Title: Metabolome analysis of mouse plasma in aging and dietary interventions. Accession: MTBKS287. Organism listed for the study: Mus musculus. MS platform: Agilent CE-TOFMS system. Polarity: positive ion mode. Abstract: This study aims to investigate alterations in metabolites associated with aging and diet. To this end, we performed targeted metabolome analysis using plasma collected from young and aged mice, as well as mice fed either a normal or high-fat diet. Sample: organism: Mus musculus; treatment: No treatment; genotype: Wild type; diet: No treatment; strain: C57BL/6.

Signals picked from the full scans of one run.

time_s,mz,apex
1354,66.936,3.5e3
1354,197.224,2.5e3
1354,429.320,2.3e3
1355,129.029,8.4e3
1355,66.695,4.3e3
1356,66.230,8.0e3
1356,267.229,2.6e3
1356,64.854,2.1e3
1356,377.330,2.9e3
1357,297.246,2.6e3
1359,165.059,6.7e3
1360,153.035,7.0e3
1360,67.532,2.2e3
1362,64.019,3.0e3
1363,66.286,7.2e3
1363,66.418,5.7e3
1364,162.991,4.9e3
1364,84.959,2.6e3
1364,165.063,6.3e3
1364,107.069,4.0e3
1365,68.019,4.1e3
1365,161.054,2.6e3
1366,66.700,4.2e3
1366,457.353,2.8e3
1366,164.985,2.7e3
1367,66.253,7.9e3
1367,369.302,4.6e3
1368,162.996,4.4e3
1368,93.053,3.5e3
1368,64.016,2.9e3
1368,66.898,3.5e3
1369,51.106,2.4e3
1370,129.033,6.9e3
1370,84.077,2.3e3
1371,101.009,2.4e3
1371,64.831,2.1e3
1372,66.625,4.7e3
1374,66.983,3.2e3
1375,153.031,7.4e3
1375,67.333,2.5e3
